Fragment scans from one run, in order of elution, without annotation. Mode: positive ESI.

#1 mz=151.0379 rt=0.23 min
[146.033, 18]
[141.028, 3]
[133.053, 3]
[130.020, 3]
[128.022, 37]
[125.014, 4]
[124.992, 4]
[123.042, 3]
[123.016, 80]
[119.039, 6]
[118.037, 18]
[110.012, 8]
[106.007, 4]
[105.072, 4]
[105.006, 100]
[101.027, 7]
[100.027, 42]
[99.004, 3]
[97.991, 3]
[96.990, 10]
[90.952, 4]
[88.992, 3]
[88.002, 8]
[86.995, 88]
[84.009, 3]
[83.014, 3]
[82.017, 37]
[79.059, 5]

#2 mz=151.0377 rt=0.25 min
[146.033, 34]
[131.017, 7]
[128.021, 45]
[127.021, 5]
[125.996, 6]
[124.020, 15]
[123.016, 54]
[122.021, 6]
[120.030, 8]
[119.039, 5]
[118.038, 71]
[110.012, 25]
[107.004, 12]
[106.004, 10]
[105.005, 100]
[102.028, 12]
[101.028, 8]
[100.113, 3]
[100.027, 57]
[96.990, 14]
[91.101, 2]
[87.996, 7]
[86.995, 65]
[82.016, 63]

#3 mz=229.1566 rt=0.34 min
[229.157, 100]
[186.984, 1]
[184.021, 1]
[170.085, 3]
[144.093, 2]
[143.093, 3]
[142.089, 46]
[136.052, 1]
[126.093, 2]
[124.077, 3]
[116.073, 3]
[114.094, 3]
[114.057, 7]
[100.029, 1]
[98.063, 2]
[97.092, 3]
[96.083, 13]
[86.096, 2]

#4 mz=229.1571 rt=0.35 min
[229.157, 100]
[226.229, 1]
[170.084, 1]
[143.093, 5]
[142.088, 50]
[124.080, 3]
[116.075, 2]
[114.093, 2]
[114.057, 11]
[98.062, 2]
[97.091, 3]
[96.082, 12]
[85.029, 1]
[80.051, 1]
[79.057, 1]

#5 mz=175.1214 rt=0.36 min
[175.120, 100]
[158.092, 40]
[141.063, 17]
[130.098, 40]
[116.077, 11]
[115.087, 13]
[114.092, 9]
[113.081, 15]
[105.007, 8]
[99.067, 19]
[96.050, 10]

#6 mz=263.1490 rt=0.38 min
[229.001, 5]
[204.091, 2]
[199.998, 2]
[190.071, 6]
[184.991, 2]
[184.015, 8]
[178.043, 2]
[176.081, 2]
[145.048, 3]
[144.102, 2]
[140.073, 3]
[137.055, 2]
[136.080, 2]
[133.082, 2]
[132.080, 100]
[132.016, 2]
[124.935, 2]
[115.054, 2]
[114.069, 3]
[104.112, 3]
[99.028, 2]
[91.062, 6]
[90.966, 2]
[90.058, 66]
[85.032, 13]
[84.085, 9]
[81.049, 5]

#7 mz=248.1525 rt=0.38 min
[248.152, 26]
[212.970, 2]
[189.081, 6]
[186.015, 2]
[184.024, 4]
[183.113, 2]
[177.029, 2]
[167.009, 3]
[134.071, 3]
[132.080, 8]
[126.026, 2]
[123.059, 26]
[119.090, 3]
[118.089, 34]
[107.022, 2]
[105.058, 2]
[103.040, 3]
[97.029, 2]
[90.057, 2]
[87.009, 2]
[85.031, 100]
[84.083, 3]
[80.052, 2]

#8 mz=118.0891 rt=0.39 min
[118.090, 100]
[103.058, 8]
[100.116, 17]
[92.028, 6]
[88.997, 5]

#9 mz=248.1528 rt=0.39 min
[248.154, 29]
[194.051, 3]
[189.074, 6]
[185.018, 2]
[174.986, 2]
[156.980, 3]
[144.104, 12]
[133.022, 2]
[129.082, 5]
[126.023, 5]
[124.057, 2]
[123.059, 32]
[121.036, 5]
[119.090, 5]
[118.091, 26]
[118.037, 2]
[96.047, 3]
[90.061, 4]
[86.035, 7]
[85.032, 100]
[84.082, 4]
[80.052, 4]

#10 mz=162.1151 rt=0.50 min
[162.115, 100]
[136.955, 2]
[134.035, 3]
[130.045, 3]
[120.080, 2]
[120.061, 4]
[103.042, 43]
[102.093, 25]
[99.050, 3]
[85.092, 1]
[85.030, 14]
[84.964, 3]
[84.102, 2]
[84.048, 24]

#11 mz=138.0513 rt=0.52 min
[138.051, 29]
[128.047, 5]
[121.071, 8]
[120.040, 3]
[119.037, 100]
[112.052, 7]
[111.037, 3]
[110.037, 99]
[109.054, 3]
[105.049, 2]
[103.056, 4]
[95.043, 4]
[94.042, 37]
[93.011, 2]
[92.026, 5]
[83.028, 2]
[82.044, 16]
[79.024, 8]

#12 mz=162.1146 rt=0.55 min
[162.114, 100]
[148.965, 8]
[121.067, 7]
[103.098, 8]
[103.043, 29]
[102.094, 65]
[93.050, 10]
[85.031, 34]
[84.046, 55]
[79.021, 6]

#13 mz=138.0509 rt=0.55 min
[138.050, 18]
[128.043, 3]
[121.065, 5]
[120.040, 4]
[120.020, 5]
[119.038, 54]
[112.045, 4]
[111.038, 3]
[110.037, 100]
[94.042, 35]
[93.075, 3]
[92.029, 7]
[82.042, 27]
[79.025, 5]
[77.015, 2]

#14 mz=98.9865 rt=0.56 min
[98.987, 100]
[80.979, 13]

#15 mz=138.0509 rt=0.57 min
[138.053, 27]
[128.049, 4]
[121.068, 2]
[120.041, 7]
[120.019, 6]
[119.037, 76]
[111.040, 5]
[110.037, 100]
[108.056, 2]
[94.043, 35]
[93.074, 3]
[93.048, 2]
[92.028, 7]
[83.025, 2]
[82.042, 28]
[79.024, 6]

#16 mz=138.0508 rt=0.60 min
[138.050, 19]
[119.038, 63]
[118.920, 2]
[112.052, 3]
[111.040, 7]
[110.037, 100]
[94.042, 28]
[92.026, 4]
[83.047, 2]
[83.028, 3]
[82.043, 21]
[79.023, 3]

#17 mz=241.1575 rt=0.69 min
[241.158, 100]
[218.817, 3]
[206.947, 3]
[196.117, 13]
[194.099, 4]
[189.927, 3]
[188.913, 6]
[177.064, 5]
[155.094, 9]
[131.977, 8]
[126.057, 5]
[120.083, 15]
[114.055, 4]
[103.058, 12]
[97.969, 5]
[84.086, 6]

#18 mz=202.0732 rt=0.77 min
[174.992, 7]
[146.062, 41]
[130.061, 16]
[124.078, 18]
[124.063, 24]
[123.986, 6]
[123.082, 13]
[123.058, 100]
[118.065, 17]
[110.060, 31]
[98.985, 15]
[96.050, 28]
[94.034, 16]
[86.101, 14]
[85.036, 45]

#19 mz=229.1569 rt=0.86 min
[229.158, 100]
[170.083, 2]
[143.090, 6]
[142.088, 77]
[126.092, 2]
[124.078, 6]
[116.077, 3]
[114.096, 3]
[114.057, 16]
[98.062, 9]
[96.084, 20]
[89.942, 2]
[85.032, 6]

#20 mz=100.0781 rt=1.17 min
[100.078, 100]
[82.064, 6]
[77.043, 8]

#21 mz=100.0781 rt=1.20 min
[100.078, 100]
[82.066, 6]

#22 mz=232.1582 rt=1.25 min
[232.159, 9]
[209.946, 10]
[208.977, 11]
[205.061, 8]
[180.987, 7]
[162.981, 7]
[151.031, 10]
[150.986, 18]
[146.964, 10]
[137.848, 8]
[136.927, 8]
[136.041, 8]
[134.977, 9]
[132.979, 6]
[130.020, 8]
[128.944, 9]
[123.043, 7]
[117.061, 7]
[108.965, 15]
[100.945, 5]
[90.950, 8]
[85.031, 100]
[84.081, 8]

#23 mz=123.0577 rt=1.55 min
[123.057, 100]
[106.065, 1]
[106.033, 3]
[96.049, 8]
[95.062, 1]
[81.048, 2]
[80.052, 68]
[78.038, 10]

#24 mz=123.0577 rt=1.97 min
[123.058, 100]
[121.037, 2]
[106.032, 2]
[96.045, 13]
[81.054, 3]
[80.052, 72]
[78.037, 5]

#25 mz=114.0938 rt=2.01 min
[114.095, 100]
[94.066, 14]
[90.953, 5]
[79.057, 16]

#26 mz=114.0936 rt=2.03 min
[114.095, 100]
[108.960, 6]
[104.084, 8]
[96.080, 26]
[90.950, 10]
[86.101, 6]
[86.071, 7]
[79.060, 15]

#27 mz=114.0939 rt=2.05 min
[114.093, 100]
[108.962, 5]
[97.070, 18]
[97.052, 5]
[96.080, 6]
[90.951, 18]
[86.071, 7]
[84.081, 6]
[79.056, 16]

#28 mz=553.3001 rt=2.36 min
[512.773, 16]
[512.293, 22]
[462.206, 17]
[440.231, 24]
[384.193, 28]
[383.196, 64]
[286.145, 100]
[217.085, 23]
[173.095, 25]
[171.117, 38]
[171.080, 36]
[167.069, 25]
[155.086, 31]
[143.084, 37]
[142.053, 21]
[129.104, 34]
[127.091, 72]
[125.002, 21]
[122.087, 19]
[120.085, 32]
[116.075, 53]
[110.073, 46]
[102.056, 29]
[95.063, 19]
[86.100, 64]
[86.062, 63]
[84.084, 95]
[84.047, 24]

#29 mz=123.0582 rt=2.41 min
[123.059, 100]
[107.074, 9]
[96.046, 10]
[80.054, 30]

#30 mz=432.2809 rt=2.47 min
[415.247, 41]
[305.150, 12]
[185.100, 16]
[184.074, 26]
[177.106, 12]
[169.139, 12]
[145.070, 10]
[134.055, 14]
[133.087, 13]
[130.107, 10]
[130.050, 12]
[129.104, 23]
[125.004, 17]
[120.084, 100]
[107.088, 18]
[105.072, 15]
[104.104, 10]
[103.060, 18]
[99.083, 11]
[93.047, 13]
[91.057, 24]
[89.063, 39]
[86.100, 86]
[85.067, 15]
[84.083, 47]
[84.046, 31]
[81.036, 14]
[79.058, 11]

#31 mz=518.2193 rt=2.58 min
[500.205, 35]
[284.129, 24]
[231.016, 19]
[200.114, 19]
[188.144, 25]
[187.051, 18]
[185.043, 25]
[169.035, 28]
[145.070, 18]
[143.030, 34]
[137.047, 18]
[130.049, 31]
[128.055, 17]
[125.072, 18]
[124.024, 18]
[123.032, 34]
[117.072, 25]
[116.019, 23]
[113.040, 18]
[109.065, 17]
[99.023, 23]
[86.101, 23]
[85.043, 18]
[84.049, 58]
[81.036, 18]
[80.053, 29]
[76.043, 23]
[76.024, 100]

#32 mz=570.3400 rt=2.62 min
[570.336, 15]
[553.333, 5]
[552.323, 6]
[534.316, 5]
[516.324, 5]
[452.242, 8]
[259.123, 5]
[204.098, 5]
[200.086, 4]
[185.077, 9]
[184.178, 6]
[184.075, 100]
[165.107, 4]
[140.081, 5]
[126.008, 4]
[125.001, 38]
[123.084, 4]
[121.032, 4]
[120.082, 6]
[104.108, 47]
[102.059, 4]
[98.988, 12]
[92.060, 4]
[87.101, 12]
[86.099, 73]
[84.086, 11]
[84.047, 9]
[83.050, 4]

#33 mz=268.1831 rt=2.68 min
[268.184, 57]
[210.083, 7]
[148.080, 10]
[146.086, 7]
[132.076, 10]
[130.067, 100]
[128.051, 6]
[123.105, 8]
[122.097, 65]
[120.085, 41]
[107.068, 15]
[105.044, 6]
[104.059, 9]
[103.058, 14]
[94.069, 41]
[93.057, 7]

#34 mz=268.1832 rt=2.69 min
[268.184, 32]
[266.217, 6]
[251.152, 5]
[156.999, 8]
[153.001, 6]
[148.094, 11]
[147.094, 24]
[134.074, 4]
[133.078, 7]
[132.075, 6]
[130.068, 100]
[122.099, 29]
[120.087, 9]
[107.075, 20]
[106.065, 5]
[105.072, 25]
[105.050, 10]
[95.052, 7]
[79.058, 7]

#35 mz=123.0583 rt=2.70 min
[123.056, 100]
[96.046, 12]
[86.146, 5]
[80.053, 45]

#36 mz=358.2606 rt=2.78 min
[306.094, 7]
[254.217, 6]
[253.130, 11]
[252.073, 10]
[214.152, 6]
[202.131, 6]
[201.205, 5]
[183.130, 7]
[145.052, 8]
[144.101, 14]
[137.060, 6]
[132.049, 5]
[119.079, 5]
[110.060, 7]
[107.050, 7]
[105.045, 12]
[99.046, 6]
[97.106, 11]
[95.089, 23]
[93.068, 7]
[93.056, 9]
[86.033, 13]
[85.089, 10]
[85.031, 100]
[84.085, 12]
[84.048, 10]
[81.073, 24]
[79.052, 6]

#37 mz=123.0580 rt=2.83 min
[123.057, 100]
[80.052, 85]
[79.519, 5]
[78.037, 19]

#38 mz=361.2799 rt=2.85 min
[361.280, 13]
[283.192, 6]
[145.053, 7]
[144.103, 6]
[129.079, 3]
[107.087, 3]
[95.088, 4]
[86.035, 2]
[85.031, 100]
[84.084, 3]
[83.087, 3]
[81.073, 4]

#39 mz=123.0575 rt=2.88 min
[123.058, 100]
[96.048, 12]
[83.066, 5]
[80.051, 52]
[78.035, 7]

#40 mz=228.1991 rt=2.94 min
[228.196, 21]
[212.065, 9]
[211.175, 21]
[211.064, 9]
[209.029, 5]
[175.153, 71]
[157.103, 15]
[128.948, 14]
[123.082, 8]
[117.969, 13]
[112.119, 14]
[109.104, 32]
[107.085, 11]
[95.088, 100]
[95.054, 13]
[93.072, 10]
[91.061, 49]
[84.082, 10]
[82.075, 17]
[81.073, 65]
[79.056, 27]
[79.021, 9]

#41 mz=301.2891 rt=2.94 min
[301.290, 6]
[265.171, 3]
[265.143, 4]
[252.029, 2]
[250.185, 3]
[241.240, 30]
[241.147, 4]
[240.237, 100]
[188.113, 5]
[184.185, 5]
[183.174, 7]
[173.097, 3]
[155.094, 6]
[155.063, 8]
[153.056, 5]
[128.066, 3]
[121.106, 10]
[119.083, 3]
[117.070, 5]
[109.102, 4]
[97.103, 4]
[97.067, 4]
[95.084, 12]
[86.072, 6]
[85.106, 9]
[83.088, 4]
[81.073, 9]
[79.056, 14]

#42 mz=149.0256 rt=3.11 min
[149.026, 100]
[121.040, 76]
[111.046, 8]
[94.040, 4]
[93.036, 12]
[74.882, 3]

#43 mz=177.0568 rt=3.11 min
[167.037, 3]
[157.011, 4]
[150.028, 3]
[149.026, 100]
[122.030, 2]
[121.037, 65]
[121.006, 2]
[118.968, 2]
[111.047, 13]
[108.021, 2]
[104.064, 2]
[93.036, 7]
[91.055, 3]
[79.055, 3]

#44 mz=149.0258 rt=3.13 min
[149.025, 100]
[122.969, 4]
[122.045, 5]
[121.033, 67]
[111.047, 25]
[93.034, 13]

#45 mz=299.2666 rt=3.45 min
[285.028, 25]
[285.004, 28]
[283.024, 28]
[266.100, 28]
[262.904, 23]
[254.214, 39]
[241.241, 77]
[240.232, 59]
[216.050, 26]
[209.014, 44]
[202.074, 30]
[187.117, 42]
[181.103, 31]
[169.038, 40]
[159.059, 37]
[158.194, 40]
[149.025, 27]
[130.999, 42]
[114.948, 37]
[107.091, 31]
[105.072, 97]
[105.047, 30]
[102.090, 26]
[100.078, 100]
[99.092, 22]
[85.103, 54]
[81.073, 50]
[79.045, 33]

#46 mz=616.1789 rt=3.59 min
[616.177, 62]
[614.180, 4]
[559.169, 4]
[558.168, 26]
[557.164, 61]
[555.164, 5]
[500.156, 6]
[499.152, 21]
[498.151, 100]
[497.143, 25]
[496.151, 7]
[495.148, 3]
[484.134, 5]
[483.125, 13]
[482.118, 4]
[469.111, 2]
[468.104, 3]

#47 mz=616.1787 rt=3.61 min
[616.178, 63]
[614.182, 4]
[559.164, 5]
[558.165, 25]
[557.165, 76]
[556.170, 2]
[555.168, 7]
[500.156, 5]
[499.154, 33]
[498.150, 100]
[497.143, 29]
[496.149, 10]
[495.150, 3]
[484.132, 5]
[483.126, 11]
[482.120, 3]
[471.131, 2]
[469.109, 3]
[468.102, 3]
[184.076, 4]
[86.100, 3]

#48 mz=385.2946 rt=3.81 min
[385.298, 100]
[327.306, 7]
[299.063, 8]
[291.785, 6]
[289.071, 10]
[257.051, 7]
[244.979, 7]
[227.085, 6]
[225.040, 10]
[218.009, 9]
[190.969, 13]
[171.115, 7]
[171.019, 6]
[148.118, 9]
[145.108, 11]
[136.997, 8]
[131.089, 11]
[119.088, 11]
[113.020, 8]
[104.109, 11]
[98.986, 11]
[95.050, 8]
[94.078, 17]
[91.055, 18]
[84.081, 18]
[81.072, 14]
[81.036, 20]
[80.060, 10]

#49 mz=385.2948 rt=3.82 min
[385.294, 100]
[369.300, 10]
[363.265, 16]
[308.303, 7]
[288.268, 12]
[273.004, 10]
[266.884, 10]
[251.121, 8]
[241.018, 14]
[228.024, 11]
[214.933, 10]
[197.085, 9]
[188.059, 8]
[176.916, 14]
[152.147, 16]
[141.068, 11]
[128.987, 11]
[124.093, 15]
[120.084, 10]
[101.056, 12]
[97.066, 11]
[85.021, 14]
[84.083, 11]
[79.059, 13]

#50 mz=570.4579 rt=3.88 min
[570.459, 37]
[511.164, 7]
[510.349, 10]
[426.340, 7]
[393.220, 5]
[386.219, 6]
[374.255, 8]
[373.243, 8]
[372.243, 8]
[371.229, 20]
[331.254, 6]
[327.202, 6]
[314.987, 7]
[258.120, 5]
[184.074, 8]
[182.015, 5]
[177.114, 11]
[166.087, 6]
[159.116, 5]
[133.085, 18]
[107.058, 6]
[101.073, 5]
[98.986, 5]
[95.091, 6]
[89.063, 100]
[87.046, 5]
[86.099, 10]
[84.084, 6]

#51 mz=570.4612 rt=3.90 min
[570.463, 35]
[567.342, 7]
[426.344, 5]
[426.276, 5]
[418.963, 6]
[372.243, 5]
[371.233, 34]
[361.958, 5]
[353.222, 5]
[341.303, 5]
[318.212, 5]
[263.240, 5]
[255.164, 7]
[222.027, 5]
[185.076, 9]
[184.076, 15]
[181.126, 5]
[177.113, 13]
[143.012, 5]
[135.103, 6]
[133.088, 20]
[130.100, 4]
[123.058, 5]
[107.072, 10]
[89.063, 100]
[86.098, 10]
[81.071, 4]
[80.040, 5]

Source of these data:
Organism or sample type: Mus musculus
Instrument: maXis
Sample: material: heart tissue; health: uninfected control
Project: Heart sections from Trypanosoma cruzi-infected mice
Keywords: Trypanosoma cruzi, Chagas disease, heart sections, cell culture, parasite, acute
